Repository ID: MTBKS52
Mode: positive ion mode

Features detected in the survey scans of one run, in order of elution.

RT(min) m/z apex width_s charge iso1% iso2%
15.01 499.320 2.6e1 3 - - -
15.01 450.272 2.4e1 7 - - -
15.01 453.785 2.4e1 3 - - -
15.01 520.490 2.4e1 6 - - -
15.02 524.520 3.5e1 7 - - -
15.02 618.588 2.9e1 7 - - -
15.02 598.451 2.3e1 4 - - -
15.02 492.462 2.0e1 12 - - -
15.02 1013.529 2.0e1 5 - - -
15.03 336.323 6.9e1 6 - - -
15.03 576.545 2.9e1 15 - - -
15.03 1025.469 2.8e1 6 - - -
15.03 291.615 2.7e1 9 - - -
15.04 543.204 6.8e1 7 1 37 -
15.04 617.409 3.4e1 2 - - -
15.04 610.631 2.8e1 5 - - -
15.04 620.612 2.7e1 5 - - -
15.04 582.583 2.5e1 5 - - -
15.04 596.619 2.3e1 6 - - -
15.04 616.408 4.8e1 7 - - -
15.04 646.628 2.2e1 4 - - -
15.05 467.277 7.3e1 4 - - -
15.05 611.455 2.4e1 4 - - -
15.05 433.230 2.4e1 4 - - -
15.06 643.254 8.5e1 4 - - -
15.06 485.282 6.4e1 5 - - -
15.06 580.580 3.9e1 3 - - -
15.06 544.480 2.0e1 4 - - -
15.06 630.584 2.0e1 4 - - -
15.07 165.993 5.7e1 18 - - -
15.07 311.262 2.5e1 3 - - -
15.07 992.556 2.3e1 7 - - -
15.07 662.662 2.2e1 4 - - -
15.07 337.269 2.1e1 5 - - -
15.07 989.546 2.1e1 5 - - -
15.08 223.990 4.1e1 4 - - -
15.08 564.554 3.8e1 4 - - -
15.08 357.295 3.6e1 4 - - -
15.08 617.425 2.9e1 4 - - -
15.08 544.198 2.7e1 14 - - -
15.08 638.647 2.3e1 5 - - -
15.08 113.966 2.0e1 5 - - -
15.09 304.971 3.5e1 15 - - -
15.09 568.572 2.7e1 3 - - -
15.09 552.554 4.2e1 4 - - -
15.09 641.129 3.2e1 11 - - -
15.09 510.394 3.0e1 8 - - -
15.09 546.495 2.6e1 4 - - -
15.09 518.473 2.1e1 3 - - -
15.10 291.266 3.4e1 4 - - -
15.10 682.145 2.9e1 7 - - -
15.10 627.324 2.3e1 4 - - -
15.10 728.492 2.3e1 6 - - -
15.10 450.266 2.0e1 4 - - -
15.11 733.446 8.5e1 5 - - -
15.11 976.575 4.8e1 5 - - -
15.11 508.485 4.4e1 11 - - -
15.11 970.576 2.9e1 5 - - -
15.11 591.561 2.2e1 10 - - -
15.12 243.883 8.7e1 36 - - -
15.12 182.960 4.9e1 3 - - -
15.12 976.564 4.8e1 12 1 34 -
15.12 559.389 3.5e1 6 - - -
15.12 992.536 2.5e1 3 - - -
15.12 676.674 2.3e1 5 - - -
15.12 1013.509 2.2e1 4 - - -
15.12 656.616 2.1e1 4 1 48 -
15.12 549.520 2.0e1 7 - - -
15.12 523.494 2.0e1 3 - - -
15.13 529.255 6.8e1 3 - - -
15.13 991.548 5.7e1 13 - - -
15.13 145.960 4.8e1 5 - - -
15.13 142.990 4.2e1 21 - - -
15.13 223.991 3.4e1 4 - - -
15.13 114.015 3.2e1 24 - - -
15.13 650.655 3.1e1 7 - - -
15.13 190.000 2.9e1 4 - - -
15.13 331.280 2.9e1 4 - - -
15.13 239.238 2.4e1 3 - - -
15.13 567.563 2.2e1 4 - - -
15.13 614.562 2.0e1 5 - - -
15.13 137.965 2.0e1 5 - - -
15.14 186.979 5.9e1 11 - - -
15.14 636.639 3.4e1 14 1 38 -
15.14 506.468 2.5e1 5 - - -
15.14 494.472 2.4e1 6 - - -
15.14 684.150 2.1e1 6 - - -
15.14 525.513 2.0e1 5 - - -
15.15 100.011 6.1e1 41 - - -
15.15 485.286 5.7e1 5 - - -
15.15 542.198 5.1e1 5 - - -
15.15 606.594 4.1e1 9 - - -
15.15 634.629 3.7e1 11 - - -
15.15 564.542 3.5e1 2 - - -
15.15 616.577 2.8e1 7 - - -
15.15 482.463 2.5e1 11 - - -
15.15 531.267 2.3e1 4 - - -
15.15 630.595 2.2e1 5 - - -
15.15 678.475 5.5e1 6 - - -
15.15 622.618 4.1e1 14 - - -
15.15 562.524 3.8e1 7 - - -
15.15 582.222 2.9e1 5 - - -
15.16 543.200 7.6e1 25 - - -
15.16 629.157 2.4e1 5 - - -
15.16 551.539 2.2e1 5 - - -
15.16 595.593 2.0e1 4 - - -
15.17 381.207 5.0e1 6 - - -
15.17 678.465 4.7e1 4 - - -
15.17 566.562 4.1e1 5 - - -
15.17 608.608 3.5e1 2 - - -
15.17 508.477 3.3e1 6 - - -
15.17 286.906 2.4e1 13 - - -
15.17 484.485 2.2e1 9 - - -
15.17 687.134 2.2e1 7 - - -
15.18 617.411 7.4e1 4 1 65 -
15.18 542.208 5.1e1 8 - - -
15.18 616.407 4.7e1 5 - - -
15.18 634.620 3.7e1 3 - - -
15.18 970.571 2.2e1 6 - - -
15.18 468.450 2.0e1 7 - - -
15.19 599.403 8.0e1 13 - - -
15.19 548.514 5.1e1 20 - - -
15.19 824.538 4.9e1 4 - - -
15.19 616.416 4.7e1 5 - - -
15.19 634.420 3.2e1 3 - - -
15.19 509.281 3.0e1 5 - - -
15.19 337.271 2.6e1 7 - - -
15.19 535.505 2.1e1 9 - - -
15.20 223.988 4.2e1 16 - - -
15.20 618.599 3.3e1 17 - - -
15.20 117.961 2.9e1 36 - - -
15.20 167.988 2.3e1 9 - - -
15.20 623.613 2.1e1 4 - - -
15.20 581.578 2.1e1 4 - - -
15.20 515.352 6.3e1 9 - - -
15.20 314.276 6.2e1 14 - - -
15.20 536.515 5.1e1 19 - - -
15.20 522.496 4.4e1 9 - - -
15.20 496.479 3.7e1 14 - - -
15.20 538.524 3.6e1 7 - - -
15.20 636.421 3.4e1 4 - - -
15.20 539.191 3.4e1 2 - - -
15.20 588.550 3.2e1 8 - - -
15.20 866.557 2.4e1 3 - - -
15.21 144.987 4.6e1 5 - - -
15.21 602.564 3.0e1 6 - - -
15.21 629.179 2.5e1 5 - - -
15.21 296.128 2.4e1 3 - - -
15.22 273.125 6.6e1 4 - - -
15.22 101.507 4.3e1 39 - - -
15.22 652.654 2.8e1 5 - - -
15.22 531.260 2.8e1 3 - - -
15.22 967.545 2.3e1 5 - - -
15.22 682.161 2.1e1 6 - - -
15.23 115.965 5.8e1 16 - - -
15.23 266.119 3.9e1 4 - - -
15.23 495.453 2.2e1 6 - - -
15.23 541.552 2.0e1 7 - - -
15.24 101.009 3.7e1 44 - - -
15.24 650.645 3.0e1 5 - - -
15.24 633.621 2.1e1 3 - - -
15.25 284.910 4.5e1 37 - - -
15.25 485.292 4.3e1 5 - - -
15.25 272.117 3.9e1 5 - - -
15.25 610.628 3.9e1 5 1 49 -
15.25 616.569 3.0e1 7 1 60 -
15.25 582.241 2.7e1 4 - - -
15.25 518.463 2.4e1 4 - - -
15.25 523.507 2.2e1 6 - - -
15.25 484.483 2.2e1 6 - - -
15.25 537.505 2.0e1 5 - - -
15.26 145.955 5.6e1 50 - - -
15.26 539.197 4.4e1 7 - - -
15.26 449.262 4.2e1 4 - - -
15.26 618.587 4.0e1 11 - - -
15.26 512.515 3.2e1 6 - - -
15.26 611.202 2.9e1 3 - - -
15.26 533.489 2.5e1 13 - - -
15.26 609.597 2.5e1 3 - - -
15.26 825.538 2.1e1 6 - - -
15.26 552.544 4.8e1 9 - - -
15.26 308.294 3.9e1 3 - - -
15.26 520.489 3.8e1 11 - - -
15.26 265.109 2.7e1 3 2 45 -
15.26 591.571 2.4e1 4 - - -
15.26 649.654 2.0e1 5 - - -
15.27 471.321 6.8e1 10 - - -
15.27 534.499 5.0e1 23 - - -
15.27 427.298 4.8e1 5 - - -
15.27 596.614 3.5e1 5 - - -
15.27 100.958 2.9e1 22 - - -
15.27 600.542 2.8e1 8 - - -
15.27 635.622 2.2e1 5 - - -
15.27 601.417 2.2e1 5 - - -
15.27 549.524 2.1e1 4 - - -
15.28 529.248 7.0e1 29 - - -
15.28 471.327 6.6e1 9 - - -
15.28 592.571 5.7e1 3 - - -
15.28 566.568 4.5e1 5 1 45 -
15.28 117.964 2.4e1 3 - - -
15.28 660.641 2.3e1 4 - - -
15.28 544.475 2.2e1 12 - - -
15.28 678.682 2.2e1 10 1 55 -
15.28 584.600 2.1e1 5 - - -
15.29 243.886 7.4e1 4 - - -
15.29 576.537 4.4e1 3 - - -
15.29 393.202 4.2e1 4 - - -
15.29 622.623 3.9e1 9 - - -
15.29 531.268 3.4e1 7 - - -
15.29 603.560 2.2e1 5 - - -
15.29 617.584 2.0e1 5 - - -
15.30 566.560 4.9e1 8 - - -
15.30 138.980 3.4e1 24 - - -
15.30 496.486 3.1e1 3 - - -
15.30 660.631 2.9e1 7 - - -
15.30 799.534 2.5e1 8 - - -
15.31 594.588 7.4e1 13 - - -
15.31 495.289 4.5e1 4 - - -
15.31 604.577 3.9e1 19 - - -
15.31 657.254 3.6e1 4 - - -
15.31 618.596 3.6e1 5 - - -
15.31 481.311 3.0e1 4 - - -
15.31 581.582 2.8e1 5 - - -
15.31 593.588 2.8e1 7 - - -
15.31 969.563 2.4e1 10 - - -
15.31 463.299 8.7e1 4 - - -
15.31 140.995 8.0e1 29 - - -
15.31 592.577 5.0e1 16 - - -
15.31 559.122 4.9e1 4 - - -
15.31 641.262 4.7e1 4 - - -
15.31 967.550 3.8e1 5 - - -
15.31 646.193 3.1e1 4 - - -
15.31 530.250 2.1e1 6 - - -
15.32 600.416 7.8e1 3 - - -
15.32 270.276 4.2e1 3 - - -
15.32 541.539 2.2e1 2 - - -
15.32 156.990 2.1e1 11 - - -
15.33 633.405 5.2e1 5 - - -
15.33 590.560 4.8e1 15 - - -
15.33 616.414 4.3e1 6 - - -
15.33 449.260 3.8e1 8 - - -
15.33 634.422 2.3e1 4 - - -
15.33 621.613 2.2e1 6 - - -
15.34 828.528 8.7e1 4 - - -
15.34 580.573 5.8e1 16 - - -
15.34 576.549 4.4e1 3 - - -
15.34 526.533 3.6e1 9 - - -
15.34 553.553 2.9e1 4 - - -
15.34 547.492 2.5e1 2 - - -
15.34 551.529 2.3e1 4 - - -
15.34 619.597 2.0e1 6 - - -
15.35 186.981 6.0e1 18 - - -
15.35 562.530 4.3e1 4 - - -
15.36 550.536 6.1e1 7 - - -
15.36 606.592 4.2e1 4 - - -
15.36 607.594 3.2e1 15 - - -
15.37 548.512 5.5e1 18 1 48 -
15.37 636.635 3.9e1 12 - - -
15.37 614.556 3.0e1 6 1 50 -
15.37 496.490 2.9e1 3 - - -
15.37 605.571 2.6e1 3 - - -
15.37 927.230 2.5e1 7 - - -
15.37 637.650 2.2e1 6 - - -
15.37 569.572 2.1e1 5 - - -
15.37 786.487 3.6e1 4 1 64 -
15.37 658.614 3.3e1 9 - - -
15.37 692.614 3.1e1 6 - - -
15.37 645.616 2.2e1 6 - - -
15.37 575.529 2.1e1 7 - - -
15.37 686.651 2.0e1 4 - - -
15.38 827.482 4.5e1 4 - - -
15.38 142.991 3.8e1 6 - - -
15.38 616.579 3.5e1 8 - - -
15.38 563.530 3.3e1 22 - - -
15.38 664.665 3.3e1 5 - - -
15.38 337.268 2.4e1 5 - - -
15.38 100.957 2.2e1 4 - - -
15.38 670.629 2.2e1 8 - - -
15.39 522.498 4.7e1 12 - - -
15.39 512.518 4.1e1 4 - - -
15.39 531.255 3.9e1 5 - - -
15.39 515.357 3.4e1 4 - - -
15.39 551.534 3.1e1 9 - - -
15.40 660.629 3.3e1 9 - - -
15.40 543.194 3.2e1 11 - - -
15.40 509.278 2.8e1 8 - - -
15.40 572.518 2.5e1 11 - - -
15.40 623.636 2.0e1 7 - - -
15.41 536.507 6.3e1 4 1 39 -
15.41 540.540 3.9e1 6 - - -
15.41 577.554 2.7e1 8 - - -
15.41 498.490 2.2e1 6 - - -
15.41 561.514 2.1e1 6 - - -
15.42 592.569 5.7e1 4 1 43 -
15.42 622.613 4.7e1 3 - - -
15.42 582.592 4.2e1 22 - - -
15.42 539.527 3.2e1 5 - - -
15.42 676.667 2.7e1 7 - - -
15.42 688.655 2.6e1 4 - - -
15.42 647.622 2.2e1 4 - - -
15.42 566.567 5.6e1 6 - - -
15.42 609.605 3.4e1 11 - - -
15.43 620.605 5.5e1 29 - - -
15.43 590.556 5.3e1 8 - - -
15.43 223.989 4.4e1 24 - - -
15.43 593.266 3.4e1 3 - - -
15.43 245.882 2.9e1 4 - - -
15.43 728.497 2.8e1 11 - - -
15.43 532.480 2.8e1 7 - - -
15.43 581.582 2.6e1 6 - - -
15.43 603.570 2.2e1 3 - - -
15.43 457.259 2.1e1 4 - - -
15.44 243.881 6.0e1 3 - - -
15.44 550.527 5.9e1 23 - - -
15.44 508.485 4.4e1 6 - - -
15.44 775.454 4.2e1 4 - - -
15.44 731.434 4.0e1 7 - - -
15.44 520.485 3.5e1 10 - - -
15.44 644.600 3.3e1 10 - - -
15.44 670.614 2.1e1 3 - - -
15.44 625.632 2.0e1 4 - - -
15.45 506.470 2.6e1 13 - - -
15.45 523.503 2.5e1 9 - - -
15.45 601.551 2.2e1 7 - - -
15.46 594.591 5.2e1 12 - - -
15.46 656.599 2.5e1 7 - - -
15.46 482.475 2.2e1 8 - - -
15.47 524.514 5.4e1 31 - - -
15.47 531.267 3.6e1 10 - - -
15.47 591.565 3.2e1 13 - - -
15.47 508.472 2.8e1 5 - - -
15.47 619.598 2.6e1 8 - - -
15.47 629.168 2.5e1 8 - - -
15.48 606.598 5.1e1 6 - - -
15.48 115.966 4.4e1 9 - - -
15.48 652.668 2.8e1 8 - - -
15.48 642.592 2.6e1 8 - - -
15.48 570.588 2.1e1 7 - - -
15.48 141.982 8.7e1 8 - - -
15.48 580.569 5.5e1 6 - - -
15.48 548.520 5.1e1 8 - - -
15.48 602.557 4.7e1 14 - - -
15.48 567.563 3.6e1 6 - - -
15.48 512.524 2.9e1 5 - - -
15.48 595.602 2.7e1 4 - - -
15.48 688.666 2.6e1 6 - - -
15.48 663.658 2.4e1 5 - - -
15.49 648.637 4.5e1 15 - - -
15.49 526.530 4.2e1 10 - - -
15.49 605.579 3.3e1 4 - - -
15.49 555.569 2.2e1 17 - - -
15.49 556.577 2.2e1 10 - - -
15.50 334.308 8.2e1 5 - - -
15.50 582.586 4.5e1 7 1 36 -
15.50 463.301 4.4e1 4 - - -
15.50 648.648 4.3e1 5 - - -
15.50 603.560 3.0e1 8 - - -
15.50 654.613 2.7e1 4 - - -
15.50 114.014 2.3e1 21 - - -
15.51 141.985 7.3e1 13 - - -
15.51 632.602 4.5e1 19 - - -
15.51 495.293 4.3e1 3 - - -
15.51 485.288 2.3e1 4 - - -
15.52 423.305 8.0e1 3 - - -
15.52 634.621 5.0e1 18 - - -
15.52 449.264 3.0e1 4 - - -
15.52 100.960 2.3e1 9 - - -
15.52 694.710 2.1e1 7 - - -
15.53 595.585 3.5e1 4 - - -
15.53 337.271 3.0e1 8 - - -
15.53 301.146 2.0e1 6 - - -
15.53 592.570 6.3e1 4 - - -
15.53 534.501 4.7e1 13 - - -
15.53 650.650 4.6e1 11 1 53 -
15.53 508.482 3.9e1 4 - - -
15.53 589.546 2.5e1 15 - - -
15.53 597.624 2.2e1 9 - - -
15.54 510.499 4.7e1 20 - - -
15.54 186.982 4.3e1 16 - - -
15.54 616.570 3.8e1 9 - - -
15.54 565.549 3.6e1 15 - - -
15.54 638.648 3.4e1 5 - - -
15.54 686.648 2.9e1 9 - - -
15.54 927.236 2.1e1 2 - - -
15.55 566.565 6.6e1 5 - - -
15.55 471.242 5.6e1 5 - - -
15.55 496.482 4.1e1 13 - - -
15.55 574.532 4.0e1 10 - - -
15.55 498.499 3.4e1 7 - - -
15.55 551.525 3.3e1 8 - - -
15.55 546.495 3.0e1 8 - - -
15.55 537.525 2.7e1 5 - - -
15.55 565.220 2.1e1 4 - - -
15.56 578.560 6.6e1 26 - - -
15.56 471.250 6.1e1 9 - - -
15.56 614.559 3.1e1 7 - - -
15.56 676.680 3.0e1 6 - - -
15.56 678.676 2.9e1 4 - - -
15.56 688.658 2.7e1 7 1 56 -
15.56 628.567 2.5e1 6 - - -
